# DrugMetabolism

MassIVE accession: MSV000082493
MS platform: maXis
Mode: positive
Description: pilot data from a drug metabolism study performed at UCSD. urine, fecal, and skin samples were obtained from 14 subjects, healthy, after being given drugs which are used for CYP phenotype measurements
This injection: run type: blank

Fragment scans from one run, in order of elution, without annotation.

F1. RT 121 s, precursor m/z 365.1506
#Peak m/z	Intensity
243.097	100
316.883	28
348.880	36

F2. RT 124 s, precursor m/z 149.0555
#Peak m/z	Intensity
102.969	10
105.031	11
130.002	7
131.997	14
132.036	6
137.953	6
149.056	100

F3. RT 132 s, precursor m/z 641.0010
#Peak m/z	Intensity
83.016	37
322.821	31
325.194	28
336.928	33
477.825	26
490.781	37
509.109	26
532.330	33
537.585	31
581.080	31
601.991	34
602.025	100
602.061	58
641.007	86

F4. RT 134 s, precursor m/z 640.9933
#Peak m/z	Intensity
334.099	46
417.290	50
457.857	37
493.158	75
501.719	35
520.955	52
531.610	58
539.988	38
542.766	50
542.828	42
563.441	46
602.026	100
631.001	50
640.997	71

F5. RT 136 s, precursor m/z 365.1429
#Peak m/z	Intensity
165.967	4
218.032	3
234.951	3
243.082	3
284.879	4
288.918	3
318.858	4
320.004	6
321.857	5
353.403	4
358.377	6
365.138	100

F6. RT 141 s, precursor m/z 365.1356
#Peak m/z	Intensity
207.137	4
231.108	6
239.090	6
243.098	10
292.009	3
322.946	5
340.947	3
359.232	4
365.137	100

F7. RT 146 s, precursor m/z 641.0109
#Peak m/z	Intensity
337.115	80
339.703	56
420.837	49
431.002	39
470.365	47
496.928	42
511.040	47
568.769	49
579.528	49
602.039	47
603.040	42
622.029	51
623.028	41
641.008	100

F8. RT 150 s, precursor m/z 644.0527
#Peak m/z	Intensity
326.821	51
337.094	42
372.420	39
492.919	32
499.984	32
515.885	29
539.900	37
578.125	39
581.482	41
592.002	41
602.049	58
641.002	100
641.503	27

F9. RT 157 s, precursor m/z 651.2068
#Peak m/z	Intensity
268.880	8
337.104	100
338.108	34
339.112	12
389.039	6
407.844	6
449.047	6
514.402	7
524.963	6
542.892	6
546.821	9
574.864	8
592.782	6
623.846	6

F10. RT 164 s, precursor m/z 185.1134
#Peak m/z	Intensity
76.020	4
125.050	5
142.957	5
143.992	4
145.102	10
163.110	10
163.936	3
168.982	6
174.972	5
176.030	5
179.959	4
180.987	7
181.112	5
185.116	100

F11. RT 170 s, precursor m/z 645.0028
#Peak m/z	Intensity
95.082	81
169.091	91
244.979	100
313.982	65
329.202	49
359.053	51
393.925	58
404.846	63
417.431	70
467.458	49
489.948	67
526.907	70
566.327	49
603.043	58

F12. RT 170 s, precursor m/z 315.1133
#Peak m/z	Intensity
105.027	11
149.057	100
150.060	15
244.047	7
250.947	6
275.090	6
281.870	4
297.164	8

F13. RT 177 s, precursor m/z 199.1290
#Peak m/z	Intensity
105.028	7
138.961	8
143.038	7
156.961	8
156.977	7
158.971	9
167.040	9
174.969	29
176.986	5
178.974	9
192.963	6
193.001	6
193.048	9
199.131	100

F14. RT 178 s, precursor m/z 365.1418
#Peak m/z	Intensity
149.019	5
163.075	4
243.102	12
249.035	5
293.922	5
295.006	5
304.893	4
307.004	4
316.893	4
325.033	4
331.015	6
334.093	5
346.930	5
365.140	100

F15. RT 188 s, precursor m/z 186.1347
#Peak m/z	Intensity
89.035	10
93.032	7
95.010	6
107.045	13
127.045	6
127.096	12
131.971	12
145.101	5
159.966	5
163.000	6
163.112	100
180.032	4
181.124	29

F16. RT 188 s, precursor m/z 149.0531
#Peak m/z	Intensity
105.031	12
122.019	5
130.010	8
131.978	7
131.999	12
149.056	100

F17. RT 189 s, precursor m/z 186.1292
#Peak m/z	Intensity
75.019	8
83.078	7
95.013	8
99.058	7
105.042	10
121.062	10
127.087	14
145.105	13
163.110	100
164.110	10
181.123	13
182.124	6
183.001	11
186.128	31

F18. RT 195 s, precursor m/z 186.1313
#Peak m/z	Intensity
75.020	9
79.016	5
102.967	3
107.045	3
127.090	10
144.991	3
145.101	18
162.006	3
163.112	100
164.113	6
165.108	3
181.014	5
181.125	47
186.130	20

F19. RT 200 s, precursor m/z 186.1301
#Peak m/z	Intensity
75.019	10
93.033	6
108.054	6
114.957	5
127.089	11
145.102	31
155.974	6
163.011	6
163.113	100
164.094	6
164.110	6
181.124	33
182.138	7
186.130	26

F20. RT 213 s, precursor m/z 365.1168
#Peak m/z	Intensity
84.002	89
174.990	86
249.096	96
278.934	96
280.099	100
291.045	89
297.091	79
297.922	96
316.135	89
318.834	79
332.014	82
339.124	75
339.977	75
361.893	89

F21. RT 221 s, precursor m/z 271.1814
#Peak m/z	Intensity
121.022	51
146.998	43
188.941	59
210.187	43
232.929	100
246.059	59
247.002	43
247.085	51
249.041	70
255.159	89
266.960	59

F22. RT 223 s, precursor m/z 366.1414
#Peak m/z	Intensity
160.977	23
207.018	15
213.016	31
221.989	18
234.012	32
268.883	23
301.151	19
311.002	21
319.128	26
322.946	21
349.086	21
366.137	100

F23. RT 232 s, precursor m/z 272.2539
#Peak m/z	Intensity
135.118	100
196.952	49
209.945	69
211.007	49
212.961	46
216.008	91
248.892	60
254.250	51
256.255	77
266.982	63

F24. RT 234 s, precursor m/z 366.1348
#Peak m/z	Intensity
119.045	19
133.967	11
149.058	13
185.945	12
250.955	14
288.887	14
309.974	16
315.035	18
318.934	12
332.891	12
349.254	12
356.136	16
363.045	15
366.139	100

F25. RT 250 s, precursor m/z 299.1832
#Peak m/z	Intensity
155.047	7
163.003	7
196.008	6
233.894	7
254.990	7
280.238	10
280.870	10
299.184	100

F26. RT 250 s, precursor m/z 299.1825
#Peak m/z	Intensity
95.082	5
175.144	7
189.040	6
193.045	6
199.973	5
201.008	8
207.078	6
219.113	6
239.130	4
253.174	5
279.231	6
288.886	7
292.897	5
299.183	100

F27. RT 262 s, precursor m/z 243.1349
#Peak m/z	Intensity
95.017	5
163.971	5
226.961	6
230.072	7
243.133	100

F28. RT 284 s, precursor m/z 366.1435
#Peak m/z	Intensity
221.018	15
287.909	14
317.244	19
366.141	100

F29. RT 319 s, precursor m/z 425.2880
#Peak m/z	Intensity
80.939	8
82.941	7
166.940	10
203.077	12
215.854	5
226.924	6
293.113	9
315.136	6
326.253	8
333.905	7
338.108	5
381.110	10
423.258	8
425.287	100

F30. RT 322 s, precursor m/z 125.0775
#Peak m/z	Intensity
115.964	46
125.076	100

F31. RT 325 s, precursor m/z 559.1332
#Peak m/z	Intensity
83.017	2
173.079	3
272.983	3
300.067	3
333.126	2
355.106	3
357.075	5
358.068	5
369.312	2
373.088	3
374.102	4
420.978	2
518.809	3
559.130	100

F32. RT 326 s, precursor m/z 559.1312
#Peak m/z	Intensity
147.059	1
223.054	2
225.062	1
281.055	1
299.058	1
300.067	2
356.067	1
357.051	2
371.103	2
372.122	2
373.104	4
374.099	1
555.043	1
559.132	100

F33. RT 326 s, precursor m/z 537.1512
#Peak m/z	Intensity
223.064	68
225.042	40
267.012	13
281.054	11
285.009	27
297.081	15
299.063	26
355.070	100
356.069	15
357.060	15
363.867	11
371.100	60
372.101	21
373.089	23

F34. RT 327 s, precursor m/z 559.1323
#Peak m/z	Intensity
157.087	2
197.164	2
223.064	4
328.088	2
356.070	4
357.060	4
358.063	2
371.100	3
372.097	4
373.102	4
432.092	2
521.202	2
557.312	2
559.133	100

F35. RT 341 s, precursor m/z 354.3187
#Peak m/z	Intensity
76.997	16
105.027	9
107.048	7
111.112	14
131.083	23
141.159	10
148.076	7
287.041	9
295.281	12
314.296	8
331.299	100
332.310	39
352.296	8
354.317	39

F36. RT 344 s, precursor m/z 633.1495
#Peak m/z	Intensity
137.104	2
223.060	4
224.069	2
301.056	4
355.067	5
356.074	3
357.069	8
371.102	3
372.100	3
373.046	2
373.099	12
374.100	3
447.121	2
633.149	100

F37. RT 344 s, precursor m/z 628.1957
#Peak m/z	Intensity
223.062	57
225.045	16
282.045	10
285.007	12
297.083	27
355.071	68
356.068	31
357.068	12
359.027	20
371.100	100
372.106	31
373.100	16
429.084	13
445.128	16

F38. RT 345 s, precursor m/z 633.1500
#Peak m/z	Intensity
223.065	5
225.057	3
285.014	2
299.062	2
300.064	2
355.069	4
356.067	6
357.066	8
358.068	3
371.100	8
373.100	11
375.098	2
447.122	2
633.150	100

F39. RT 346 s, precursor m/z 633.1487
#Peak m/z	Intensity
223.065	3
225.046	3
285.007	3
299.065	3
355.079	3
356.072	5
357.069	8
371.100	6
372.089	5
373.094	6
431.090	2
445.123	3
446.121	2
633.148	100

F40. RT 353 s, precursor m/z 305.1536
#Peak m/z	Intensity
196.970	43
220.867	38
252.881	100
254.906	49
287.102	53
287.178	51
298.907	34

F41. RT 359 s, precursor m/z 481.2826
#Peak m/z	Intensity
83.065	9
111.112	8
190.897	10
242.847	10
254.902	10
255.963	6
313.024	9
351.286	7
366.921	6
407.185	8
428.508	10
439.960	9
479.357	6
481.286	100

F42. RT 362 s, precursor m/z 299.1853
#Peak m/z	Intensity
111.076	7
207.881	7
217.873	7
233.905	10
258.119	6
259.052	9
283.114	5
299.184	100

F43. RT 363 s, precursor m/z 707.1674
#Peak m/z	Intensity
224.068	7
267.014	9
355.067	8
360.022	6
371.104	11
372.101	10
373.090	10
374.100	7
431.071	8
445.123	8
446.119	6
447.106	6
704.223	7
707.172	100

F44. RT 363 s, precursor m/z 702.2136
#Peak m/z	Intensity
207.028	15
223.064	21
281.054	18
297.071	22
299.070	20
300.068	15
355.070	100
356.072	29
371.101	56
372.098	17
389.132	19
429.090	46
445.122	50
446.111	19

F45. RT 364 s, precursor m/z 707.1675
#Peak m/z	Intensity
223.064	9
225.054	3
299.064	6
355.070	7
356.070	3
357.066	4
371.100	10
372.102	9
373.105	7
431.083	7
446.132	3
447.120	5
448.122	4
707.167	100

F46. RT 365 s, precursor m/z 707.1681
#Peak m/z	Intensity
223.064	5
225.041	7
355.066	5
356.067	7
357.065	7
365.136	7
371.102	8
372.101	7
373.098	22
374.100	5
430.088	5
431.087	5
448.117	4
707.168	100

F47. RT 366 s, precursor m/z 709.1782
#Peak m/z	Intensity
117.089	7
184.886	8
190.905	12
312.943	9
359.070	9
365.139	17
366.912	7
430.318	10
450.022	7
499.371	8
672.076	7
707.167	100
707.613	12
709.172	47

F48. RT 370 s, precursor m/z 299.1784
#Peak m/z	Intensity
198.962	5
219.988	5
233.227	6
235.893	7
240.152	7
252.021	5
254.190	11
279.225	7
282.196	5
299.182	100

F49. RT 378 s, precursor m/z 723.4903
#Peak m/z	Intensity
307.110	9
327.079	10
383.148	16
495.269	20
551.330	40
552.332	24
607.389	57
608.393	18
663.454	100
664.457	57
665.528	10
685.377	8
685.433	24
686.440	22

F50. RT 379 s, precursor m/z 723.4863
#Peak m/z	Intensity
108.082	8
117.086	8
439.199	12
440.206	6
495.262	32
551.326	28
552.328	8
607.388	41
608.390	18
663.456	100
664.454	34
665.453	9
685.436	35
686.436	23

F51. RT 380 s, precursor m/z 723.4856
#Peak m/z	Intensity
383.141	6
439.203	12
495.267	30
496.270	6
551.329	41
552.331	13
607.390	47
608.397	21
609.394	5
663.455	100
664.456	73
665.461	8
685.434	48
686.442	23

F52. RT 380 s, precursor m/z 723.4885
#Peak m/z	Intensity
383.139	6
439.204	10
440.208	4
495.266	20
496.267	8
551.330	33
552.332	8
607.392	33
608.396	14
663.455	100
664.458	63
665.460	10
685.436	37
686.439	14

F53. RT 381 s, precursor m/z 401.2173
#Peak m/z	Intensity
324.651	14
352.676	100
353.180	39
353.674	50
354.176	14
360.692	17
368.008	15
373.193	13
378.002	23
378.995	19
386.996	13
388.011	16
389.711	17
399.309	17

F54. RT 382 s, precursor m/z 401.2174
#Peak m/z	Intensity
343.082	9
352.681	100
352.832	15
353.677	37
354.176	14
357.988	11
358.993	9
360.193	14
367.994	28
377.020	18
378.001	31
379.003	12
387.015	21
399.305	13

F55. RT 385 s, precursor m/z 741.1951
#Peak m/z	Intensity
167.055	16
239.092	26
281.049	17
295.104	12
299.061	100
300.060	28
355.070	31
359.026	33
415.037	21
429.087	36
430.093	12
431.088	15
503.105	55
504.108	20

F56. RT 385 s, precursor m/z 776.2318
#Peak m/z	Intensity
223.064	33
281.055	22
299.060	26
355.070	76
359.030	32
371.104	100
372.102	26
373.096	22
429.086	24
430.091	27
431.086	25
445.121	24
446.123	27
503.108	22

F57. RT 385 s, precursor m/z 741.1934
#Peak m/z	Intensity
167.055	19
239.095	18
281.049	13
299.061	100
300.060	28
355.067	34
359.031	32
415.038	19
429.089	31
430.090	16
431.089	12
503.107	45
504.109	27
505.107	20

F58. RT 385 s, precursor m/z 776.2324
#Peak m/z	Intensity
223.062	45
285.005	13
297.082	25
299.062	40
355.070	80
356.072	33
359.025	15
371.100	100
372.103	30
373.099	11
429.088	34
445.119	52
446.128	18
503.109	28

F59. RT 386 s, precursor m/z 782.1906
#Peak m/z	Intensity
223.065	8
285.010	11
355.070	9
356.070	16
357.070	16
358.071	11
371.097	23
372.102	13
373.095	21
375.090	9
431.081	13
447.118	9
663.454	12
782.191	100

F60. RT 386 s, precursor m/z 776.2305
#Peak m/z	Intensity
285.012	19
297.081	11
299.060	24
355.073	43
356.070	14
359.026	17
371.102	100
372.108	16
373.083	12
429.087	21
430.096	12
445.111	17
503.113	13
504.106	13
